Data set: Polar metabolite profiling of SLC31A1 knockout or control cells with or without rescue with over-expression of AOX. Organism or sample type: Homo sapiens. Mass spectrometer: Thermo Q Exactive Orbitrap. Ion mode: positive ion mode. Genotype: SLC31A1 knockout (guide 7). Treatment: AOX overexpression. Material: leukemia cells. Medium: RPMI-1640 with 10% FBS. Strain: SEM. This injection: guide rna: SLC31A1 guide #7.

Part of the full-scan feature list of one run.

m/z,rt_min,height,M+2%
279.071,7.18,2.4e5,-
116.067,7.18,2.1e5,-
389.030,7.18,1.8e5,-
377.087,7.18,1.3e5,-
301.031,7.18,1.2e5,-
113.023,7.18,1.0e5,-
515.120,7.18,7.9e4,-
150.027,7.18,5.4e4,-
398.074,7.18,5.1e4,-
290.269,7.18,4.5e4,-
187.180,7.18,4.3e4,-
146.980,7.21,2.1e5,-
155.034,7.21,1.1e5,-
399.069,7.21,1.1e5,-
165.113,7.21,9.9e4,-
263.057,7.21,8.2e4,-
159.186,7.21,7.0e4,-
168.069,7.21,6.9e4,-
496.147,7.21,5.1e4,-
193.143,7.21,4.6e4,-
243.050,7.21,4.5e4,-
127.050,7.21,4.2e4,-
143.034,7.21,3.6e4,-
97.028,7.21,3.5e4,-
237.196,7.21,3.2e4,-
119.049,7.23,2.6e5,-
241.155,7.23,2.5e5,-
263.095,7.23,1.3e5,-
173.044,7.23,1.1e5,-
118.065,7.23,9.1e4,-
199.060,7.23,6.4e4,-
307.039,7.23,5.4e4,-
323.107,7.23,4.2e4,-
267.047,7.23,3.9e4,-
230.186,7.26,3.0e5,-
130.159,7.26,2.4e5,-
147.044,7.26,2.3e5,-
173.081,7.26,2.0e5,-
144.096,7.26,1.7e5,-
256.093,7.26,1.4e5,-
169.061,7.26,9.1e4,-
233.135,7.26,8.7e4,-
453.173,7.26,8.0e4,-
333.128,7.26,6.4e4,-
444.378,7.26,5.5e4,-
215.111,7.26,4.9e4,-
87.044,7.26,4.6e4,-
724.227,7.26,4.2e4,-
209.154,7.26,4.0e4,-
150.076,7.28,1.3e5,-
189.123,7.28,1.2e5,-
129.092,7.28,7.9e4,-
194.113,7.28,6.6e4,-
129.064,7.28,4.2e4,-
162.040,7.28,3.6e4,-
158.068,7.28,3.3e4,-
786.158,7.31,1.1e5,-
192.100,7.31,7.6e4,-
191.111,7.31,4.9e4,-
170.081,7.31,4.6e4,-
155.071,7.31,3.8e4,-
142.086,7.31,3.4e4,-
91.054,7.31,3.3e4,-
318.117,7.33,7.2e4,-
445.026,7.33,4.3e4,-
142.123,7.33,3.7e4,-
138.076,7.36,1.3e5,-
234.077,7.36,1.2e5,-
153.066,7.36,1.1e5,-
467.008,7.36,7.0e4,-
201.051,7.36,5.2e4,-
311.179,7.36,4.7e4,-
349.038,7.36,4.5e4,-
218.085,7.36,4.0e4,-
128.071,7.38,2.5e5,-
122.081,7.38,1.6e5,-
399.144,7.38,8.4e4,-
229.154,7.38,6.7e4,-
160.097,7.38,6.7e4,-
231.030,7.38,6.3e4,-
95.060,7.38,4.3e4,-
512.160,7.38,4.0e4,-
257.027,7.38,3.5e4,-
152.047,7.41,1.9e5,-
323.079,7.41,4.6e4,-
193.159,7.41,3.6e4,-
482.149,7.43,4.4e4,-
466.154,7.43,3.9e4,-
222.112,7.43,3.2e4,-
327.102,7.46,1.2e5,-
286.054,7.46,8.3e4,-
246.001,7.46,8.2e4,-
233.113,7.46,7.5e4,-
369.078,7.46,7.4e4,-
202.180,7.46,5.2e4,-
120.061,7.46,3.6e4,-
369.039,7.46,3.6e4,-
146.165,7.48,6.9e4,-
340.122,7.48,4.8e4,-
227.183,7.48,4.8e4,-
